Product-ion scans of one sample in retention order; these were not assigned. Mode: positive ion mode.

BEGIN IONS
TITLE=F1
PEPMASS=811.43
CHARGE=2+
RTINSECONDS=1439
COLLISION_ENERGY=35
666.17 149
680.08 514
681.00 139
722.65 154
727.69 61
736.60 999
737.64 196
788.13 190
789.25 37
793.12 72
994.49 51
1065.58 83
1066.69 39
1164.58 212
1165.61 136
1166.56 44
1221.57 48
1222.69 53
END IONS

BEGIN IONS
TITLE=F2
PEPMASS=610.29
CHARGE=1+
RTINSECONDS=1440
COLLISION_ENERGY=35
195.06 157
224.17 45
236.26 71
365.23 109
366.29 44
368.19 101
397.18 999
398.31 230
399.30 33
436.18 116
437.20 31
448.32 957
449.32 271
450.27 38
577.26 243
578.44 87
591.30 35
592.36 48
END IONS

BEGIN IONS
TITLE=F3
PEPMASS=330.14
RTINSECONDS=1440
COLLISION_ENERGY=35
145.07 48
177.12 999
178.18 90
END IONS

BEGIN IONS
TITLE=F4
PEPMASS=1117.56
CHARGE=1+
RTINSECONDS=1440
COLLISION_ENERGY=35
379.16 384
397.40 288
415.28 999
505.32 573
523.46 343
561.53 289
577.39 981
610.47 470
663.21 378
787.20 293
880.21 429
955.37 507
960.47 494
1067.70 351
1078.16 302
1083.57 412
1090.69 475
1097.60 281
END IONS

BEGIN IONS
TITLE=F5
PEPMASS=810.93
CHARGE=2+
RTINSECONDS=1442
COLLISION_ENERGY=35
666.18 297
667.14 79
680.13 999
681.09 175
722.38 115
723.16 218
728.19 80
736.41 879
737.08 959
738.05 83
787.90 164
788.66 133
793.45 113
1065.54 135
1164.54 346
1165.61 176
1221.65 142
1222.63 104
END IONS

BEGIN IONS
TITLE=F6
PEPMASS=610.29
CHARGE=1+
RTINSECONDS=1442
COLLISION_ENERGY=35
174.17 32
195.15 180
236.33 96
365.19 122
366.26 43
368.21 126
397.24 999
398.31 235
434.26 35
436.06 141
448.28 962
449.28 219
450.26 36
577.33 212
578.46 87
591.36 34
592.45 44
END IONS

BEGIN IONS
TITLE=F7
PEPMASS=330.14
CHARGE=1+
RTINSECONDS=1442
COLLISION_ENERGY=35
145.01 53
177.10 999
178.11 84
END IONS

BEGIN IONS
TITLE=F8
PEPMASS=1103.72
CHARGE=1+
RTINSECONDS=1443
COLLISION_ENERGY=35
339.21 66
485.31 133
486.34 106
504.15 55
607.25 125
632.41 74
647.30 234
648.32 74
665.34 999
666.38 508
667.40 97
892.33 192
893.26 78
1043.48 399
1044.52 188
1045.50 79
1083.65 249
1084.71 112
END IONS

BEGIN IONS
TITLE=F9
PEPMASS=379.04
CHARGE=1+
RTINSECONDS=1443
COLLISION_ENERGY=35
309.98 999
311.02 129
312.03 254
END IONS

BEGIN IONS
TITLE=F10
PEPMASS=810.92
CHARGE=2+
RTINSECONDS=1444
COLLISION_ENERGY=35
665.88 179
666.57 166
680.10 999
680.95 142
722.68 217
736.38 971
737.14 926
788.14 279
789.17 78
793.12 149
794.08 84
994.51 77
1065.51 154
1066.58 101
1164.65 319
1165.65 188
1221.72 172
1222.91 66
END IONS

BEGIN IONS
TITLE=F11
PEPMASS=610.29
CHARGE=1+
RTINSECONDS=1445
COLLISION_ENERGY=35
195.12 171
236.12 106
365.20 137
366.43 46
368.35 147
395.39 58
396.64 97
397.30 990
398.30 270
399.33 43
436.17 146
448.28 999
449.26 235
450.24 51
577.32 264
578.36 77
591.45 42
592.37 52
END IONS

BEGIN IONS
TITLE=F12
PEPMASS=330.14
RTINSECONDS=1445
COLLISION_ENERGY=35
145.07 52
177.10 999
178.11 101
END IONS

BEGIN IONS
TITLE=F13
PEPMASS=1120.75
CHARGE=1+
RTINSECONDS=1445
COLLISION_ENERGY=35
415.48 61
570.33 82
608.45 82
647.43 54
648.45 70
665.44 458
666.43 427
786.51 58
835.29 92
892.88 90
1038.78 63
1043.67 236
1044.58 503
1045.91 144
1084.80 167
1101.71 382
1102.60 999
1103.60 88
END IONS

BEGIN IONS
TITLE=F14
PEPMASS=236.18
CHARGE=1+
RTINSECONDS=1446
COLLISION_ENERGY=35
86.09 999
87.19 48
END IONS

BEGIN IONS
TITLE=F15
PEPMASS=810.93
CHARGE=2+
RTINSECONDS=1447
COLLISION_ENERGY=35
665.84 86
666.57 106
680.15 714
681.07 135
722.70 180
727.71 62
736.66 999
737.60 259
787.84 94
788.68 123
793.16 94
794.01 46
1065.52 105
1066.50 56
1164.60 221
1165.63 131
1221.66 104
1222.69 68
END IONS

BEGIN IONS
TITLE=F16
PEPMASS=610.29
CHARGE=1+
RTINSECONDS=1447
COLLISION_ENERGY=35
195.15 160
236.18 84
365.25 92
366.33 64
368.30 103
397.22 999
398.27 238
399.35 32
436.20 128
448.23 953
449.29 268
450.34 40
577.34 255
578.26 64
592.38 52
593.36 31
END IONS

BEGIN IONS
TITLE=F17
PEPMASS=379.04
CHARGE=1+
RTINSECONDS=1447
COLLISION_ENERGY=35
310.04 999
311.05 125
311.98 276
END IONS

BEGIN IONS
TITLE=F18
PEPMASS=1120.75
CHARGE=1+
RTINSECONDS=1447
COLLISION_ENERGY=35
415.24 85
578.48 112
665.37 357
666.39 600
679.74 87
795.07 87
892.81 243
893.63 181
940.36 120
952.69 188
1040.46 103
1043.82 147
1044.62 491
1084.57 488
1094.83 115
1101.67 378
1102.56 999
1103.63 118
END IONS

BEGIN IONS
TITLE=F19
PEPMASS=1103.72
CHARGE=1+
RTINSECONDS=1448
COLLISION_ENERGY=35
339.25 45
391.28 57
485.32 139
486.39 101
607.45 120
647.39 174
648.41 54
665.34 999
666.34 422
667.50 62
745.41 48
891.57 62
892.52 120
1043.42 378
1044.48 201
1045.60 97
1083.59 239
1084.63 165
END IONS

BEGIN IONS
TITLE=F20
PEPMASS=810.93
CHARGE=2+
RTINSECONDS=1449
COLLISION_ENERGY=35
665.98 99
666.70 99
680.12 623
681.08 96
722.52 89
723.23 128
727.96 87
736.67 999
737.68 161
787.89 86
788.54 85
793.15 89
994.52 52
1065.56 117
1164.61 183
1165.63 118
1221.63 119
1222.66 64
END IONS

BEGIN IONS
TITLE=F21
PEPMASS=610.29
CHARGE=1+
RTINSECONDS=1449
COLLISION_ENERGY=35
174.18 41
195.14 185
224.21 36
236.20 75
365.20 147
366.33 53
368.39 94
395.31 44
396.70 140
397.33 895
398.32 255
399.42 40
436.12 144
448.30 999
449.28 236
577.32 301
578.33 90
592.52 43
END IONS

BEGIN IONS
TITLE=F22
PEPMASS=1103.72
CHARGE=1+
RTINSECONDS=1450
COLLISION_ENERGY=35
485.35 106
486.28 101
514.18 57
607.45 100
632.38 61
647.38 216
648.35 82
665.30 999
666.31 297
667.42 89
834.64 50
892.41 95
893.49 51
1043.46 252
1044.50 211
1045.67 74
1083.63 271
1084.71 119
END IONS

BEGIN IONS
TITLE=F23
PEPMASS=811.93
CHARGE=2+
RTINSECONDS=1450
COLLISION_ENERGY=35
666.12 130
679.86 230
680.59 266
722.68 126
723.62 47
736.62 999
737.50 151
788.15 133
788.99 49
792.89 39
793.70 76
794.60 45
1065.52 81
1164.60 134
1165.58 98
1166.70 38
1221.62 60
1222.61 43
END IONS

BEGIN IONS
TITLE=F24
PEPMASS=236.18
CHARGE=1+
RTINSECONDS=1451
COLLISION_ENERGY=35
86.07 999
87.07 69
END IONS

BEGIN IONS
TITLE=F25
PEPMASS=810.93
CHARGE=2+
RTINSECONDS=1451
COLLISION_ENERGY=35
308.23 44
666.09 199
671.39 38
680.11 585
681.01 106
722.64 149
727.80 64
736.65 999
737.45 140
787.82 95
788.67 118
793.14 63
794.31 52
1065.51 82
1164.60 166
1165.67 105
1166.72 41
1221.70 88
END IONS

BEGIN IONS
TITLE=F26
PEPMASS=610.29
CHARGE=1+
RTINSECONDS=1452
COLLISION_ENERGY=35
174.08 33
195.22 148
236.22 77
365.26 104
366.26 48
368.38 83
369.36 33
397.26 940
398.35 269
436.21 109
437.21 38
448.32 999
449.31 218
450.27 32
577.27 236
578.44 73
593.55 32
END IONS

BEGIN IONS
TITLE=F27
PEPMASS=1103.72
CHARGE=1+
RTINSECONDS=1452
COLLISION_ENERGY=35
339.17 78
485.34 134
486.26 142
487.50 61
607.37 97
608.45 66
647.33 174
665.32 999
666.32 420
667.46 87
859.53 53
892.54 166
1043.47 268
1044.51 178
1045.50 85
1083.57 183
1084.63 138
1085.81 63
END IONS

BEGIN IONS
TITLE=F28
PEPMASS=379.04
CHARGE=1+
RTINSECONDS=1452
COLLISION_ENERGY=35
309.95 999
311.01 127
311.98 268
END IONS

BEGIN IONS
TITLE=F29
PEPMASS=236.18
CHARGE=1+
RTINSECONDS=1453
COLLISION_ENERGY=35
86.11 999
87.15 62
END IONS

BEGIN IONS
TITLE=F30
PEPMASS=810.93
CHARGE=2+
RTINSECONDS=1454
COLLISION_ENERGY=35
666.14 149
680.14 650
681.05 106
722.38 108
723.15 117
727.74 70
736.69 999
737.63 140
762.48 54
787.87 102
788.57 125
793.21 72
794.38 81
1065.56 99
1066.63 56
1164.63 208
1165.56 137
1221.60 74
END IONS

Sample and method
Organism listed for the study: Solanum melongena
Mass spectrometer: LTQ-FT (Thermo Fisher Scientific)
Sample: organism: Solanum melongena; cultivar: Senryounigou; tissue: peel of fruit
Study: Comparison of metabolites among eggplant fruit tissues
